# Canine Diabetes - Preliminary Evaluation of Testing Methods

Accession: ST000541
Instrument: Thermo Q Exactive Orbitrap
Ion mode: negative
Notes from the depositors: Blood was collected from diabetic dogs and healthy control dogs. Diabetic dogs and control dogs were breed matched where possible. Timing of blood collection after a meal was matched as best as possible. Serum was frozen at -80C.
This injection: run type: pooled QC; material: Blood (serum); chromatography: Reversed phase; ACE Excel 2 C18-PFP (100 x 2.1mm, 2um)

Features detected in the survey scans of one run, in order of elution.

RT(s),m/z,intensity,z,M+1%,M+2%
802,91.0297,5.3e4,-,-,-
803,96.9693,1.2e5,-,-,-
803,271.2278,3.9e4,-,-,-
804,246.8861,6.3e4,-,-,-
804,117.0609,5.1e4,-,-,-
805,171.9317,3.6e4,-,-,-
805,116.7950,4.2e4,-,-,-
805,299.2226,4.4e4,-,-,-
806,87.0083,1.2e5,-,-,-
807,108.0202,3.6e4,-,-,-
807,138.0672,3.4e4,-,-,-
808,118.9233,5.4e4,-,-,-
808,117.0603,4.4e4,-,-,-
808,205.9661,5.2e4,-,-,-
808,88.9876,3.8e4,-,-,-
809,269.1310,1.4e5,-,-,-
810,257.9190,3.9e4,-,-,-
810,309.1739,1.2e5,-,-,-
811,232.9322,5.3e4,-,-,-
812,345.1317,1.0e5,1,26,-
812,90.9331,9.9e4,-,-,-
813,362.8752,8.6e4,-,-,-
813,145.9416,1.3e5,-,-,-
813,117.0602,5.2e4,-,-,-
813,116.7953,5.3e4,-,-,-
814,116.8936,7.6e4,-,-,-
814,116.9634,7.6e4,-,-,-
815,112.9986,1.3e5,-,-,-
816,116.9618,8.7e4,1,10,-
817,229.0092,3.7e4,-,-,-
817,271.2278,3.6e4,-,-,-
817,96.9693,1.0e5,-,-,-
817,187.9418,1.0e5,-,-,-
817,117.0599,4.2e4,-,-,-
817,116.7975,4.2e4,-,-,-
818,353.2001,7.4e4,1,24,-
818,88.9876,3.4e4,-,-,-
820,259.0357,4.6e4,-,-,-
820,116.7958,4.2e4,-,-,-
821,256.0977,7.1e4,-,-,-
821,748.5696,9.4e4,-,-,-
821,313.2384,6.3e4,1,22,-
821,299.9189,5.9e4,-,-,-
821,397.2259,3.9e4,1,17,-
823,312.1717,6.1e4,-,-,-
823,116.7972,4.1e4,-,-,-
824,419.3016,3.3e4,-,-,-
824,116.9606,8.5e4,1,14,-
826,271.2278,4.8e4,-,-,-
827,222.0770,6.2e4,-,-,-
827,119.9241,3.3e4,-,-,-
827,117.0608,6.4e4,-,-,-
828,838.6042,3.8e4,-,-,-
829,116.9620,9.0e4,-,-,-
829,138.0672,3.4e4,-,-,-
830,116.7952,5.1e4,-,-,-
830,82.9714,4.2e4,-,-,-
831,189.9314,1.9e5,-,-,-
831,193.9327,3.9e4,-,-,-
831,159.0674,3.7e4,-,-,-
833,313.2385,4.6e4,1,34,-
833,433.1030,3.6e4,1,41,-
834,166.0398,5.0e4,-,-,-
834,167.0376,4.4e4,-,-,-
834,211.0462,3.3e4,-,-,-
834,297.2433,3.5e4,-,-,-
834,243.1964,3.4e4,-,-,-
835,98.9389,2.1e5,-,-,-
835,108.0202,4.0e4,-,-,-
835,171.0673,3.8e4,-,-,-
836,233.1545,3.8e4,-,-,-
836,117.0603,8.4e4,-,-,-
836,773.5820,5.0e4,-,-,-
837,116.7953,7.8e4,-,-,-
837,747.5660,1.8e5,-,-,-
837,117.0628,6.0e4,-,-,-
838,271.2278,4.5e4,-,-,-
838,104.0251,3.9e4,-,-,-
838,117.0201,3.9e4,-,-,-
839,257.1311,4.1e4,-,-,-
839,147.9268,7.3e4,-,-,-
840,112.9986,1.4e5,-,-,-
840,98.9389,2.0e5,-,-,-
840,291.1601,8.5e4,1,18,-
841,102.9329,1.9e5,-,-,-
841,90.9331,1.0e5,-,-,-
843,899.5833,3.5e4,1,48,-
844,112.9986,1.3e5,-,-,-
844,138.0672,4.1e4,-,-,-
845,291.1602,6.1e4,1,13,-
845,838.5980,4.4e4,-,-,-
846,738.5067,5.9e4,-,-,-
846,812.5878,3.8e4,-,-,-
846,117.0608,8.6e4,-,-,-
846,83.9301,3.6e4,-,-,-
846,116.7951,6.2e4,-,-,-
847,116.9634,9.8e4,-,-,-
847,792.5317,4.9e4,-,-,-
847,149.0467,4.7e4,-,-,-
847,171.0673,3.9e4,-,-,-
847,108.0202,3.7e4,-,-,-
847,247.1702,6.6e4,-,-,-
847,148.0516,6.2e4,-,-,-
847,117.0201,5.2e4,-,-,-
848,98.9389,2.0e5,-,-,-
848,299.2590,9.7e4,-,-,-
849,116.8961,1.2e5,-,-,-
849,150.0671,4.2e4,-,-,-
849,838.6049,3.5e4,-,-,-
849,361.2051,1.5e5,1,23,-
849,112.9986,1.2e5,-,-,-
849,120.9965,9.4e4,-,-,-
849,812.5853,4.0e4,-,-,-
849,116.7983,5.8e4,-,-,-
851,509.1241,8.3e4,-,-,-
851,271.2278,8.3e4,1,11,-
851,291.1602,3.8e4,-,-,-
852,116.8945,1.2e5,-,-,-
853,898.5795,5.5e4,-,-,-
854,112.9986,1.2e5,-,-,-
854,130.0410,2.4e5,-,-,-
854,122.0360,2.1e5,-,-,-
854,136.0515,1.8e5,-,-,-
854,163.0625,1.6e5,-,-,-
854,132.0566,1.4e5,-,-,-
854,148.0516,1.3e5,-,-,-
854,157.0519,1.2e5,-,-,-
854,117.0202,8.9e4,-,-,-
854,107.0250,8.5e4,-,-,-
854,171.0674,7.9e4,-,-,-
854,159.0674,7.6e4,-,-,-
854,150.0671,7.3e4,-,-,-
854,123.0564,7.1e4,-,-,-
854,149.0466,6.9e4,-,-,-
854,175.0623,6.6e4,-,-,-
854,121.0405,6.5e4,-,-,-
854,108.0202,6.3e4,-,-,-
854,186.0785,5.9e4,-,-,-
854,147.0675,5.4e4,-,-,-
854,138.0672,5.4e4,-,-,-
854,164.0465,5.2e4,-,-,-
854,187.0623,4.9e4,-,-,-
854,125.0358,4.8e4,-,-,-
854,162.0673,4.7e4,-,-,-
854,134.0724,4.3e4,-,-,-
854,111.0198,4.3e4,-,-,-
854,172.0629,4.2e4,-,-,-
854,191.0574,4.2e4,-,-,-
854,119.0249,4.0e4,-,-,-
854,113.0354,3.9e4,-,-,-
854,161.0464,3.9e4,-,-,-
854,158.0469,3.6e4,-,-,-
854,120.0203,3.5e4,-,-,-
854,198.0781,3.5e4,-,-,-
854,177.0781,3.4e4,-,-,-
855,299.2590,2.5e5,1,20,-
855,895.5518,3.9e4,-,-,-
855,239.0594,3.6e4,-,-,-
855,870.5474,7.5e4,-,-,-
856,95.0249,3.7e4,-,-,-
857,293.1787,1.4e5,1,19,-
857,112.9986,1.1e5,-,-,-
858,98.9389,2.2e5,-,-,-
858,510.1267,3.8e4,1,20,-
858,128.9285,4.2e4,-,-,-
858,340.8589,3.3e4,-,-,-
859,325.1841,2.3e5,1,22,-
859,117.0201,5.0e4,-,-,-
859,186.0784,4.3e4,-,-,-
860,113.0355,3.5e4,-,-,-
860,116.8949,1.3e5,-,-,-
860,838.6020,4.6e4,-,-,-
860,299.2590,1.9e5,1,20,-
860,83.9301,3.8e4,-,-,-
861,117.0607,9.4e4,-,-,-
861,116.7984,4.9e4,-,-,-
862,215.8569,3.4e4,-,-,-
862,291.1604,3.9e4,-,-,-
862,83.9301,3.6e4,-,-,-
863,116.8958,1.2e5,-,-,-
863,199.8508,1.1e5,-,-,-
863,158.9408,4.9e4,-,-,-
865,145.0518,2.1e5,-,-,-
865,163.0625,1.2e5,-,-,-
865,149.0467,6.2e4,-,-,-
865,117.0201,4.9e4,-,-,-
865,806.5822,4.5e4,-,-,-
865,150.0672,4.4e4,-,-,-
865,172.0629,4.1e4,-,-,-
865,175.0624,4.1e4,-,-,-
865,125.0358,3.9e4,-,-,-
865,147.0675,3.4e4,-,-,-
865,116.9637,9.3e4,-,-,-
865,159.0675,4.2e4,-,-,-
865,116.7955,8.5e4,-,-,-
866,112.9988,1.0e5,-,-,-
866,116.9618,1.4e5,-,-,-
866,117.0625,6.3e4,-,-,-
867,137.8982,4.4e4,-,-,-
867,367.2465,4.1e4,-,-,-
